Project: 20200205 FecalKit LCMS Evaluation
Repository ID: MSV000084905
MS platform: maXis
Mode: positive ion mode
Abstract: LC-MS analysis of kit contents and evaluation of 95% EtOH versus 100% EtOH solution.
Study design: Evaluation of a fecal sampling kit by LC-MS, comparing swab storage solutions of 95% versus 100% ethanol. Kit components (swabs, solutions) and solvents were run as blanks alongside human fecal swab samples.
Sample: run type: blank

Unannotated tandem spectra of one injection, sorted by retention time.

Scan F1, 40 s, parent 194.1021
107.933   89
114.945   94
118.914   91
130.977   172
135.030   142
146.951   175
148.990   113
151.925   99
160.967   113
169.958   91
176.976   94
177.083   116
183.985   134
194.100   1000

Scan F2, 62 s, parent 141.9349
78.988   101
96.984   82
97.940   1000
97.985   119
98.943   74
113.936   93
120.000   101
124.065   106
131.942   85
141.935   249

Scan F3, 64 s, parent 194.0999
82.906   85
106.044   50
135.024   96
150.040   99
152.907   46
170.887   76
170.942   80
175.030   99
176.986   78
194.099   1000

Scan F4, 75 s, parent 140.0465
89.906   112
97.940   95
111.940   107
118.916   74
126.934   109
131.950   107
140.046   1000

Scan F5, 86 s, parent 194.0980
89.028   130
98.947   80
133.970   50
135.021   176
142.044   66
144.003   91
148.967   73
150.966   89
151.088   68
163.003   78
164.959   94
171.044   87
192.115   78
194.097   1000

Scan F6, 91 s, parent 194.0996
100.904   110
100.939   143
100.962   88
107.017   133
109.932   198
112.962   88
128.997   81
133.063   117
135.019   1000
146.972   58
156.990   97
170.943   58
181.186   52
181.222   71

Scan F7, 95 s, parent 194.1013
84.929   78
107.041   78
107.933   62
108.960   64
111.986   86
116.940   58
118.896   93
130.979   76
135.020   561
135.056   76
152.951   89
157.930   89
177.071   74
194.101   1000

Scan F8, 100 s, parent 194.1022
107.026   92
107.929   84
128.938   82
130.977   84
132.899   84
132.972   79
134.917   166
135.019   1000
151.947   79
158.949   79
164.964   77
176.970   95
176.995   137
194.099   860

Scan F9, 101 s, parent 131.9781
86.065   955
87.983   473
89.992   153
90.875   306
98.972   144
104.943   126
111.997   153
113.938   1000
114.023   135
114.978   162
116.043   180
121.994   216
126.970   194
131.979   739

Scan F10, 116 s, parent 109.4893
77.968   146
82.044   141
82.964   100
86.973   1000
95.981   126

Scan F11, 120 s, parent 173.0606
84.928   181
87.982   75
97.938   73
98.972   77
102.945   62
121.998   123
125.970   79
130.940   59
131.906   176
131.978   1000
132.983   97
149.990   502
156.947   112
173.059   452

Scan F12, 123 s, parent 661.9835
301.889   117
349.962   117
474.840   134
481.492   144
485.442   141
556.683   134
560.302   137
581.423   114
584.398   141
585.304   120
591.257   114
622.028   171
624.051   110
659.991   1000

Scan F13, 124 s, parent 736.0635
312.822   81
364.970   90
376.769   88
394.399   127
489.533   90
549.538   117
555.810   95
562.759   83
570.831   100
584.836   98
644.013   1000
645.023   283
654.241   85
661.773   107

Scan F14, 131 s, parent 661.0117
193.081   686
237.105   1000
239.118   647
246.041   686
316.838   627
324.948   647
334.118   764
374.794   686
457.889   863
520.789   667
534.178   706
590.082   725
622.027   667
640.996   764

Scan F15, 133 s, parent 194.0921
84.927   355
107.022   742
130.942   333
135.020   1000
135.128   247
136.022   312
137.001   376
148.878   247
154.947   280
164.966   323
165.967   301
167.008   376

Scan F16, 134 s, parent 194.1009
84.931   109
100.941   81
107.022   93
131.978   55
135.018   93
138.040   74
141.946   71
144.025   183
148.969   112
148.987   93
149.824   50
172.956   57
174.946   79
194.097   1000

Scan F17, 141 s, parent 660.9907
143.009   586
199.005   600
354.136   772
446.994   557
510.945   557
531.204   1000
533.779   600
552.135   657
552.800   786
554.801   572
561.805   572
640.998   729
642.023   657
660.983   800

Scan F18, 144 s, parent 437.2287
84.927   122
120.005   122
157.883   108
167.907   146
264.922   106
268.080   108
281.120   114
285.818   122
335.988   106
373.000   122
383.104   108
392.157   108
405.330   108
437.229   1000

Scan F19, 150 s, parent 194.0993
107.020   77
110.985   70
115.934   63
117.872   57
123.987   59
135.025   214
139.052   59
147.000   61
151.084   61
170.950   70
178.975   81
179.956   66
190.948   79
194.098   1000

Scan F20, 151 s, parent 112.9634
83.030   544
92.991   677
99.991   603
100.916   1000

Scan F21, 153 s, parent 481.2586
182.911   103
213.057   77
214.996   79
234.059   84
245.089   88
253.055   84
290.863   77
354.958   77
414.899   103
418.161   88
453.828   98
459.865   100
462.299   77
481.259   1000

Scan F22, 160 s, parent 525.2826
196.880   90
216.092   69
259.097   75
308.114   75
309.894   83
320.990   84
335.818   96
386.261   73
414.972   90
421.028   90
464.855   77
488.179   79
494.873   83
525.284   1000

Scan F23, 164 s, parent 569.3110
150.069   105
168.080   73
201.998   80
224.111   66
275.024   77
285.330   70
296.874   105
299.095   80
333.860   75
471.840   68
478.381   77
506.821   75
534.964   70
569.310   1000

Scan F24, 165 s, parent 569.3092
172.955   93
335.977   84
374.908   81
388.995   98
413.465   102
437.438   100
462.919   109
478.312   86
496.907   84
500.732   107
510.371   84
550.992   109
565.374   88
569.314   1000

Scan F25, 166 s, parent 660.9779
84.014   700
123.968   600
132.978   714
165.045   857
292.877   557
312.933   714
336.066   557
359.041   600
435.937   643
502.412   700
569.426   614
641.990   686
652.537   1000
660.985   729

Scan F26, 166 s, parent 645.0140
227.073   959
282.981   817
296.814   857
336.845   694
337.852   755
344.964   755
445.014   715
447.357   694
489.275   776
531.472   694
538.750   857
552.528   1000
625.365   755
634.275   878

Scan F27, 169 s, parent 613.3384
341.201   115
350.902   106
354.952   115
386.903   112
433.183   106
438.094   103
456.186   146
488.808   137
495.977   106
498.179   103
521.914   249
530.503   184
580.070   106
613.341   1000

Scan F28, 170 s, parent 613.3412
118.037   96
238.964   132
244.848   118
281.171   96
376.838   96
394.043   96
396.474   104
423.405   138
433.704   96
488.768   135
507.864   96
543.801   158
560.511   107
613.341   1000

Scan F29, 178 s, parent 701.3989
186.110   106
224.756   115
281.944   123
292.857   89
314.872   151
385.179   94
458.939   94
550.936   91
562.217   108
562.290   127
632.337   94
644.017   1000
645.019   101
701.401   255

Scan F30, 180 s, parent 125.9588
84.929   1000
117.901   50
125.960   44

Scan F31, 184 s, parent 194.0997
112.035   69
129.011   78
130.976   193
135.020   470
150.941   73
150.985   71
154.044   109
155.998   82
157.076   64
157.978   89
169.928   73
176.058   66
188.977   64
194.101   1000

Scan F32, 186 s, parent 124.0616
84.929   134
89.909   55
99.918   71
113.940   142
124.061   1000

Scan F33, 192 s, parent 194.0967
84.929   136
107.023   66
107.928   83
114.944   63
134.947   64
135.019   348
135.923   61
151.065   74
154.946   72
158.959   81
169.997   98
176.890   68
189.071   57
194.099   1000

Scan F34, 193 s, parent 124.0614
82.949   142
84.929   148
95.059   54
106.981   62
124.062   1000

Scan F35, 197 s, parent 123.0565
78.002   234
84.929   200
99.921   248
103.987   469
105.979   138
108.926   297
109.915   428
113.015   317
113.938   724
115.915   303
117.932   221
123.056   1000

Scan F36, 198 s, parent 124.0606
80.018   75
84.931   321
86.974   69
105.981   53
109.914   119
113.935   101
124.061   1000

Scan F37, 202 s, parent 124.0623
74.976   83
80.973   60
83.029   103
98.919   47
99.918   85
102.942   70
113.937   76
120.009   97
124.061   1000

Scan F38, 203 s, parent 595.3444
179.902   126
225.002   129
237.824   157
299.136   163
342.128   141
345.176   400
348.813   123
470.188   154
470.258   385
521.456   126
546.111   163
565.072   166
571.984   175
595.345   1000

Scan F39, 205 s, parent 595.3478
154.932   131
163.055   144
226.122   137
317.033   141
331.830   150
342.855   153
344.160   185
345.174   511
346.162   169
395.391   144
470.264   629
471.261   326
509.393   208
595.345   1000

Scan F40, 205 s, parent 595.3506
126.070   65
160.923   61
197.088   78
320.960   65
345.173   254
366.792   61
381.938   65
402.930   59
430.800   62
460.856   104
470.260   77
471.264   80
552.856   70
595.346   1000

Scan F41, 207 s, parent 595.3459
228.911   69
252.995   71
285.146   75
345.172   434
376.853   81
404.910   69
414.992   85
470.264   204
471.263   116
472.252   75
580.550   68
593.331   85
593.737   72
595.348   1000

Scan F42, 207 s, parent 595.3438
180.079   68
312.953   56
344.164   86
345.171   204
360.803   52
433.757   60
438.022   68
470.263   228
471.263   129
472.265   73
479.937   52
574.707   55
593.089   48
595.349   1000

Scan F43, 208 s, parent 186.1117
74.994   122
84.929   200
118.944   125
119.953   122
127.068   142
128.056   153
135.924   115
138.980   119
143.935   136
145.083   495
146.909   119
156.933   132
163.092   1000
168.996   163

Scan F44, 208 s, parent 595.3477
180.082   80
181.081   62
195.071   65
285.158   65
345.174   347
346.165   77
470.260   364
471.273   102
523.148   59
567.679   61
582.478   72
593.113   84
593.319   94
595.346   1000

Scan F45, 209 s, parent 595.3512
86.067   57
166.067   65
187.960   55
345.169   59
346.175   187
404.967   62
409.868   61
418.058   61
443.339   70
470.261   233
471.267   75
508.387   65
550.920   59
595.350   1000

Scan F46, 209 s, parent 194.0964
83.023   82
99.958   55
107.027   103
110.010   103
124.023   108
130.978   55
132.955   95
135.021   205
136.021   55
137.075   89
149.999   113
151.982   103
165.963   71
194.100   1000

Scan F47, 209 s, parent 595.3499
166.063   58
320.865   69
345.174   469
346.171   127
367.913   47
418.970   43
470.263   186
471.260   47
543.191   64
547.408   71
548.870   43
593.319   61
593.372   46
595.348   1000

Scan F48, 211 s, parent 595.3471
166.067   48
251.111   43
278.836   43
285.149   58
344.160   83
345.169   339
346.182   59
470.262   316
470.925   50
471.269   124
522.064   45
566.482   58
593.330   61
595.350   1000

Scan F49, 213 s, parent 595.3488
126.064   57
166.065   77
180.091   26
212.113   32
213.121   39
272.138   31
285.146   71
286.150   28
344.164   37
345.170   457
346.174   67
470.257   465
471.261   187
595.349   1000

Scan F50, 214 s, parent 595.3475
124.052   25
166.065   66
180.082   20
213.121   46
227.139   26
257.119   24
285.148   52
286.150   22
344.165   23
345.171   537
346.175   121
470.262   381
471.262   108
595.349   1000

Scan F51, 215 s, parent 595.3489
166.065   52
178.066   45
180.082   35
212.113   45
213.121   27
272.141   20
303.152   19
345.170   384
346.176   113
470.263   332
471.267   73
472.266   22
593.342   20
595.347   1000

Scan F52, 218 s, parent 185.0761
74.993   125
84.928   242
89.015   96
99.035   133
115.030   88
119.952   88
125.964   86
127.069   189
141.963   115
142.939   141
144.970   225
145.080   412
163.092   1000
163.922   94

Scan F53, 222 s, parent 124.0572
81.905   228
84.926   1000
122.072   351

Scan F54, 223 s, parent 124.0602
96.970   69
97.036   85
104.004   83
109.921   81
113.940   115
114.935   67
115.938   111
116.948   48
118.003   90
124.062   1000

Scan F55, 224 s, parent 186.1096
83.051   83
84.930   143
99.031   111
124.937   77
125.959   122
127.069   417
143.972   139
144.968   83
145.079   582
163.093   1000
164.924   88
167.086   103
181.104   189
186.107   154

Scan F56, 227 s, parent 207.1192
80.916   283
84.928   1000
125.959   708
126.003   500
130.977   792
143.976   377
148.064   425
161.986   264
165.093   660
166.081   340
172.998   274
181.032   293
191.052   321
191.075   359

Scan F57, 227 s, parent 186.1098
74.992   80
78.991   80
82.993   76
84.928   108
99.037   153
127.069   362
135.930   125
143.033   84
143.938   92
143.973   133
144.972   114
145.079   513
163.094   1000
186.108   323

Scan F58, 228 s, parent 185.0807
74.994   113
84.929   232
99.026   75
107.025   72
125.956   75
127.069   251
143.933   93
143.975   162
145.080   267
151.127   80
162.896   99
163.093   1000
179.940   68
185.078   122

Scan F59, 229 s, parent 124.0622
84.928   136
113.937   57
114.939   49
122.053   28
124.062   1000

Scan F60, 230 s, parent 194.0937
84.929   206
96.040   97
97.962   123
113.916   97
130.979   105
131.907   134
132.950   162
134.066   130
135.020   1000
136.021   94
138.059   166
147.985   112
169.990   137
176.026   152

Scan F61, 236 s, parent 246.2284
102.938   33
124.061   235
130.977   31
150.114   31
172.043   45
175.087   36
186.861   40
188.896   33
191.042   37
222.942   34
228.184   31
228.933   44
234.930   31
246.229   1000

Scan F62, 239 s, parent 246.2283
124.061   101
130.977   31
144.907   18
148.986   20
150.049   23
162.060   26
185.880   19
206.121   25
215.175   21
222.056   21
227.164   28
228.220   51
229.103   21
246.228   1000

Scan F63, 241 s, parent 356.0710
97.034   112
97.076   146
182.988   120
197.908   112
204.929   126
205.931   115
210.880   117
270.017   115
272.935   126
282.854   160
307.913   126
314.992   140
334.052   138
356.070   1000

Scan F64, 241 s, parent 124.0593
83.028   59
84.930   44
100.918   40
113.934   56
124.062   1000

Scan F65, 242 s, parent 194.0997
113.912   85
120.054   123
130.979   195
133.901   79
135.020   378
152.931   77
158.954   99
172.956   82
172.987   85
174.962   44
189.023   126
194.099   1000

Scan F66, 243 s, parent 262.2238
97.037   136
117.968   153
122.055   123
129.004   136
130.977   562
146.044   113
159.019   150
171.930   176
189.034   140
196.876   156
214.201   289
220.930   169
223.037   133
262.225   1000

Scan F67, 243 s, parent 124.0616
83.028   68
84.928   56
109.915   48
113.937   74
124.061   1000

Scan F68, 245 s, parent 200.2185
76.898   89
116.953   62
128.946   58
140.935   63
141.902   68
148.011   50
158.939   164
158.978   110
159.946   47
163.005   53
164.058   58
165.072   71
181.140   63
200.219   1000

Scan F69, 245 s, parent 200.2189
103.010   60
115.954   96
119.923   85
124.948   87
136.904   60
157.980   73
158.913   58
159.054   67
160.995   62
167.998   67
177.047   65
181.968   60
197.992   70
200.219   1000

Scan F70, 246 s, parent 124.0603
82.949   60
84.925   83
97.910   53
113.937   39
124.061   1000

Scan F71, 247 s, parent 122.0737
81.907   53
83.028   51
99.919   96
103.980   38
105.016   58
106.993   102
109.915   96
112.943   59
113.937   368
119.129   74
122.071   1000

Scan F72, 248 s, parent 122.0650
79.953   168
88.979   336
92.990   432
98.918   248
99.921   344
105.046   272
109.917   240
113.936   1000

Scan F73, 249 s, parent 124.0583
83.024   14
84.929   64
90.919   23
99.917   50
105.974   28
106.001   29
110.971   46
113.935   34
115.914   27
124.061   1000

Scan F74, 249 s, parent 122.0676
79.970   398
92.954   333
105.045   387
109.915   538
113.936   1000
119.837   441

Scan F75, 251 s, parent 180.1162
109.078   58
114.924   61
119.036   63
122.932   95
135.903   51
140.934   53
155.949   50
156.912   64
156.936   51
161.033   68
162.984   56
176.036   56
176.983   66
180.117   1000

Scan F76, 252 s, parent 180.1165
97.962   71
105.040   73
122.922   75
130.975   49
140.010   149
140.940   56
149.963   98
152.929   55
155.909   33
156.990   49
158.025   67
170.942   58
180.118   1000

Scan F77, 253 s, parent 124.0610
83.029   99
84.929   57
106.989   40
113.938   50
115.916   65
122.051   41
124.061   1000

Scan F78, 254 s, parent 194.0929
84.929   363
112.961   539
121.037   294
130.914   411
132.053   225
135.020   1000
137.037   490
150.846   372
151.927   314
176.020   314
177.892   372
180.938   245

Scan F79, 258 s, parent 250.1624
75.009   91
130.976   163
135.024   153
137.949   119
139.921   181
141.990   119
145.891   106
166.971   101
174.895   117
194.002   111
219.102   93
224.951   140
246.987   96
250.163   1000

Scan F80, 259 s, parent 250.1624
125.046   96
130.974   73
136.038   69
144.902   74
148.987   115
153.005   80
174.110   76
187.035   83
201.073   90
231.923   76
239.227   73
239.936   76
247.029   76
250.164   1000

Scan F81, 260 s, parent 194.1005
82.949   87
87.008   75
98.945   68
135.019   92
137.054   115
148.991   68
154.944   96
158.000   73
162.047   75
167.046   70
169.939   87
172.034   98
176.050   73
194.099   1000

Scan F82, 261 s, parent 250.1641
80.915   65
101.030   76
116.957   70
133.946   70
154.002   91
162.989   80
166.959   120
168.913   91
177.039   108
193.070   82
194.885   84
230.958   95
247.119   68
250.163   1000

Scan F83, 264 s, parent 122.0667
77.004   168
79.951   134
84.933   176
96.996   176
97.924   546
100.970   286
106.035   361
109.916   252
113.938   1000
115.919   294

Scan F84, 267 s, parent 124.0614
83.029   16
84.913   18
84.930   41
95.021   14
95.912   17
99.919   14
102.944   21
113.937   122
115.935   24
124.062   1000

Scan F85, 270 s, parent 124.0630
84.929   211
102.945   62
116.944   87
124.062   1000

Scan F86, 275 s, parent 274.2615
150.077   59
169.064   62
186.191   40
189.996   42
190.022   60
192.919   103
194.986   43
198.023   44
210.954   44
240.082   57
255.056   43
264.937   73
271.090   60
274.261   1000

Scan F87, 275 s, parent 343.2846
123.087   76
161.049   73
188.900   79
240.219   1000
241.225   143
267.151   82
270.873   109
275.158   71
280.884   73
299.994   73
310.915   67
325.254   170
326.879   67
337.411   68

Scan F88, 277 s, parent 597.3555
180.082   1000
305.175   273
306.177   164
312.832   155
323.781   120
353.853   114
360.333   144
376.891   129
511.491   126
541.797   147
560.416   147
594.312   141
595.329   123
597.354   114

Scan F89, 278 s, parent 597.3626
110.043   95
123.065   97
126.070   103
180.082   1000
181.080   101
188.938   97
294.854   91
305.172   212
305.267   103
306.180   105
510.107   101
559.054   138
595.377   97
597.359   171

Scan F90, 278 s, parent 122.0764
81.907   222
84.927   270
99.920   246
106.035   167
113.918   143
113.937   1000
117.934   230

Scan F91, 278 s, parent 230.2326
84.927   48
93.040   53
136.907   41
144.987   52
167.024   53
190.979   45
192.924   66
204.870   46
214.900   117
214.942   53
224.945   50
225.908   60
226.943   61
230.232   1000
